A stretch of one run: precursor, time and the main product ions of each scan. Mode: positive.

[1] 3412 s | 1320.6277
366.2401/8|510.7670/10|600.8151/11|610.6660/22|613.7215/12|628.6347/34|629.6168/38|630.7491/36|756.8757/13|761.7230/25|763.7541/9|764.5828/14|768.2571/13|791.7424/9|810.7701/100|811.8318/30|837.7227/9|952.8361/9|953.9075/16|954.8662/39|955.9055/22|963.3433/9|974.7656/7|1116.7643/20|1157.7738/11|1227.1151/16|1243.1987/8|1277.9790/15

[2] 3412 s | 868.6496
184.1102/4|307.3246/7|309.3191/4|311.3663/5|369.4507/12|504.4221/3|682.6880/4|683.6395/60|808.8223/6|809.7857/7|810.6680/100|850.7370/11|851.8300/16

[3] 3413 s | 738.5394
91.0535/11|93.0691/11|95.0848/13|97.0641/5|105.0692/12|107.0848/9|109.1004/7|117.0693/6|119.0849/20|121.1005/13|129.0540/16|131.0849/10|133.1006/13|135.1163/7|145.1006/5|147.1162/8|157.1004/6|161.1316/6|171.1161/6|184.0725/6|185.1314/6|203.1786/23|269.2249/10|280.2984/30|349.2714/5|361.2719/100|378.2750/43|389.3031/17

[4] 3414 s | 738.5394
350.2793/6|361.2859/25|378.2863/100|390.3242/4|720.6481/18

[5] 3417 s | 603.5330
93.0692/7|95.0848/35|97.0643/2|97.1005/21|107.0849/8|109.1006/26|111.0798/2|111.1162/12|113.0955/2|121.1006/26|123.1163/11|125.1317/2|127.1114/2|135.1163/28|137.1319/5|139.1110/2|149.1319/16|151.1475/6|153.1266/4|163.1474/6|165.1630/5|167.1423/2|177.1630/3|191.1785/2|205.1946/1|247.2411/16|265.2514/37|603.5318/100

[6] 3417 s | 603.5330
135.1366/7|149.1522/7|151.1840/4|163.1249/4|165.1951/4|247.2617/19|265.2765/100|321.3356/28|529.5637/19|547.5463/4|585.6660/12

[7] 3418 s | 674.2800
281.3539/4|295.3022/5|309.3099/4|311.2338/13|343.0669/5|353.3037/4|362.4209/5|364.3280/100|365.1758/4|392.4208/12|411.4919/4|485.4336/4|487.5360/4|526.8403/6|527.4963/8|599.6637/4|615.6373/4|616.5446/7|617.4667/7|618.6019/4|628.5898/4|637.8028/6|638.6360/6|639.6588/7|655.7220/45|656.6969/92|657.3755/42|665.8763/8

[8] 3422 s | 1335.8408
309.3351/14|525.8963/45|628.6573/51|690.4371/23|741.1241/16|786.6306/69|794.8536/39|796.6868/80|797.6749/43|798.6658/18|810.7807/77|811.6756/28|812.7900/91|854.5277/19|952.7863/59|969.3047/42|970.9661/35|975.8044/18|1029.6903/23|1106.2570/18|1114.7661/100|1131.9937/31|1132.8586/34|1173.5630/30|1247.7947/28|1272.0391/15|1300.2158/16|1318.0063/77

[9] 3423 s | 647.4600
535.3315/60|591.3935/100|647.4562/47

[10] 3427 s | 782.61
184.0616/100|599.5453/14|627.6009/5|641.6133/82|705.7129/4|706.6996/4|723.5722/81|739.6183/4

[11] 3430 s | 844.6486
124.9987/5|184.0725/100|281.2462/83|309.2772/83|659.5931/23

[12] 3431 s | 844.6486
184.0357/4|281.2309/15|309.2670/20|658.6867/4|659.6277/100|703.6364/14|786.7483/22

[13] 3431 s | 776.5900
184.0855/45|185.1006/12|186.1010/5|361.2946/4|364.3365/14|387.3083/29|390.2865/100|413.3313/7|416.3243/20|418.4075/3|635.5419/5|758.6198/19

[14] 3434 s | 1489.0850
578.5586/3|603.6083/98|604.6647/100|718.7445/6|719.7706/7|720.5754/11|721.8283/11|733.7438/3|743.5967/6|744.6863/73|745.5963/66|768.7242/5|769.7277/12|770.7501/32|771.7579/18|1472.0891/9

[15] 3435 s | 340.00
91.0079/4|104.0159/4|105.0236/4|121.0187/5|124.0221/3|130.9909/59|168.9873/2|196.9825/12|216.9881/3|218.9843/8|230.0201/4|263.0110/3|276.0416/58|309.9934/2|340.0034/100

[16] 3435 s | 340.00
104.1380/15|123.1450/4|131.0578/5|197.0869/9|219.0553/12|225.1893/4|263.0945/25|265.3146/12|276.0516/100|284.3302/4|297.3581/3|304.3760/6|310.0419/3|323.3859/6

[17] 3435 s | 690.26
95.0847/6|104.9034/3|109.1006/4|184.0726/100|204.0877/3|227.2001/11|231.1743/7|255.2310/11|283.2623/11|286.0239/3|325.2702/6|326.2731/8|444.2384/8|470.7888/3|549.5314/6|577.3438/11|578.3471/18|617.5026/3|633.4012/14|634.4074/21

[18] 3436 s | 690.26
184.1160/34|227.1752/14|255.2487/9|283.2659/16|326.3785/9|351.3102/10|352.2788/7|364.3088/23|365.3136/33|366.3298/14|377.3178/20|379.3274/9|380.4050/7|405.4373/8|433.4415/19|443.3370/13|500.4139/7|511.4590/9|512.4787/8|549.5416/96|567.5647/13|568.4352/7|578.4137/9|633.4095/100|634.4531/100|671.6445/35|672.6483/63|673.4921/22

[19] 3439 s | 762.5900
184.0695/100|185.0346/26|186.0439/10|378.2820/5

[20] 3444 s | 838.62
184.0344/100|185.0609/13|186.0410/4|653.6257/40

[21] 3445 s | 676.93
95.1142/20|102.1414/22|130.9234/22|137.8510/21|149.0810/24|167.0807/24|184.0725/100|216.9709/24|283.2635/33|313.2726/96|322.3349/28|349.8299/24|605.2774/23|617.8613/21|643.0620/22|657.2460/23

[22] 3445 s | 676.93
184.1443/16|283.3138/11|297.1126/4|313.3333/22|321.3586/6|364.2612/96|365.3350/12|367.3872/7|369.3995/8|393.2704/11|535.5779/6|537.2753/8|565.1639/13|578.6955/5|593.5196/9|599.4502/7|616.6761/5|617.5914/6|619.7194/4|620.6553/21|621.4393/100|630.7324/4|640.7817/7|641.5925/5|645.6880/4|658.6802/95|659.6901/53|660.4677/21

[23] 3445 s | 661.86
95.0845/4|123.1162/3|493.2481/40|494.2503/7|549.3101/100|550.3124/25|605.3729/79|606.3758/28

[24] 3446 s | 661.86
549.3537/12|550.4215/5|605.4106/100|606.4355/41|643.6502/15|644.7018/6

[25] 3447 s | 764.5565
184.0606/12|185.0528/3|361.2870/10|376.2817/4|378.2612/100|387.2962/43|404.3054/47|579.5604/13|623.5624/12|746.5881/24

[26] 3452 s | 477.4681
123.0927/5|137.0992/5|151.1391/5|165.1456/6|183.1363/6|207.1730/5|225.1715/6|239.2198/6|249.2331/4|253.2141/5|267.2536/10|281.2064/10|291.2722/5|295.2497/12|309.2395/13|323.3435/15|333.3507/7|337.2959/17|351.3242/17|365.3517/13|375.4304/6|379.3422/15|393.3538/21|407.4082/11|421.4155/10|431.4467/5|441.4675/10|459.4770/100

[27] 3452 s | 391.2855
95.0849/5|97.1005/4|109.1003/4|111.1162/4|149.0226/21|292.2990/11|293.3018/100|373.3827/4

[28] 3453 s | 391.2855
113.0879/33|149.0234/100|167.0244/19|261.1094/13|279.1276/96|293.3355/8|373.3552/10

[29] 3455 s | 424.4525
340.4061/22|366.4069/22|369.3216/18|388.4792/22|406.4108/100|407.4113/52

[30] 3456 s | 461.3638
83.1171/9|85.1144/44|99.0941/49|125.1618/4|141.0983/81|149.1123/14|151.1903/3|155.1466/73|167.1441/7|191.1526/10|193.2025/3|209.2542/4|289.1379/100|303.1244/92|307.1807/48|321.2121/32|335.3550/3|359.4399/3|391.4777/3|442.4284/7|443.4992/55

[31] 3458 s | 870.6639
124.9991/4|184.0726/100|307.2618/24|309.2772/34|685.6057/3

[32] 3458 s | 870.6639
184.1232/24|307.2579/52|309.2582/76|490.4340/4|683.7809/4|684.7357/4|685.6813/100|687.5272/4|729.6501/79|772.6593/3|810.9096/4|811.6262/15|812.7120/80|834.8603/3|852.7692/9|853.7706/6

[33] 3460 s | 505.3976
123.1097/7|151.1066/7|165.1460/4|169.1138/5|179.1894/7|193.2458/4|195.1994/5|225.2005/6|249.1857/4|253.2122/3|267.1580/5|281.1802/6|309.3557/5|337.3532/4|365.4078/5|377.4129/4|379.4261/7|393.3393/12|421.3442/4|447.4656/9|449.4649/8|459.5197/5|469.4414/8|477.4797/5|486.8764/7|487.5352/100|488.4226/6|490.5246/4

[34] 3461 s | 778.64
91.0530/4|93.0693/3|95.0848/5|97.1004/6|107.0851/4|109.1002/4|111.1163/3|119.0849/5|121.1007/4|131.0849/4|133.1012/3|184.0725/100|185.0760/39|186.0767/37|187.0807/8|292.2977/5|293.3011/3|385.2688/3|386.2753/5|387.2870/50|388.2908/80|389.2963/68|390.2744/16|391.2789/15|392.2838/8|637.5547/26

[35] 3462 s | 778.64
184.0537/6|186.0975/3|387.3316/15|388.2978/21|389.3090/21|390.2711/65|391.2737/64|392.2781/49|393.2834/7|403.4126/5|416.2613/3|421.3959/10|439.3273/4|593.5654/5|637.5601/100|760.5662/30

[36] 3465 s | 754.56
266.2867/4|267.2718/4|363.4432/3|364.2882/79|365.2574/100|366.2437/45|389.3113/22|390.2997/50|391.2917/43|392.2637/9|613.5773/31|735.6030/4|736.6093/39

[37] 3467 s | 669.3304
277.3195/7|295.2894/80|340.0539/25|650.8255/9|652.2271/100

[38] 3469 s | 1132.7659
262.2583/4|610.6071/4|628.6880/75|646.6172/16|720.7125/3|721.7170/11|790.8066/7|808.8347/3|952.8097/15|970.1422/5|970.9255/12|1114.8917/100

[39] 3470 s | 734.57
184.0772/100|266.2727/17|591.5988/3|592.6669/6|593.6117/36

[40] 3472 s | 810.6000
184.0551/100|669.6195/7|750.6000/11|751.6165/7|752.5920/10

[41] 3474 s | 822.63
184.0306/100|185.0157/3|639.5663/9|681.5941/18|763.5539/40

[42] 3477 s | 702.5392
313.3445/18|339.3682/21|364.3142/80|390.3141/100|684.6259/25

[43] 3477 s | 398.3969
338.3767/100

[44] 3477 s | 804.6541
95.0849/3|97.1004/3|124.9990/8|184.0725/100|185.0761/30|186.0769/26|187.0803/6

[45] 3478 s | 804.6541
184.1114/7|418.4216/5|444.3995/7|605.6808/6|619.6531/100|635.6458/4|663.7065/48|745.6543/11|746.7682/31|761.6530/7|769.8519/3|786.8424/12|787.8961/5

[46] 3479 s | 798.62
184.0583/100|185.0452/16|186.0241/4|657.5981/7|675.5439/4|738.5916/5|739.6392/4|755.5327/37|798.6190/3

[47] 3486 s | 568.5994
532.6649/8|549.7667/7|550.6766/100|551.6599/57

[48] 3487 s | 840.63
184.0809/95|185.0393/21|186.0370/7|655.6442/100

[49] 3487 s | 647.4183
423.1702/5|479.2323/32|535.2947/80|591.3569/100|647.4191/66

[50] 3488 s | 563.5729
95.0848/57|97.1005/77|109.1005/100|111.1162/81|121.1003/6|123.1162/74|125.1318/34|127.1111/14|135.1163/6|137.1319/47|139.1475/7|149.1318/8|151.1474/56|163.1472/4|165.1630/17|177.1631/3|179.1787/9|191.1784/8|193.1944/9|207.2096/5|308.2939/3|545.5256/3

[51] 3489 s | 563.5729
123.1035/19|125.1490/23|137.0886/19|139.0933/17|151.0881/41|165.1550/21|167.1655/5|177.2099/5|179.1409/19|191.1750/9|193.1690/43|207.2044/10|221.1444/5|233.2602/6|249.2780/5|263.2499/8|265.2253/5|281.2222/5|293.2210/5|393.4146/6|403.4100/5|507.4330/9|517.5345/8|519.5911/13|527.5696/45|544.5739/6|545.5708/100|546.5363/32

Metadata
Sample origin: Homo sapiens
Acquired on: LTQ Orbitrap Velos
Sample: material: primary human microvascular endothelial cells; treatment: icMERS-CoV infection; time: 12 h; extract: MPLEx chloroform phase (lipids); method: lipidomics, positive mode, HSS T3 column, LTQ Orbitrap Velos
Title: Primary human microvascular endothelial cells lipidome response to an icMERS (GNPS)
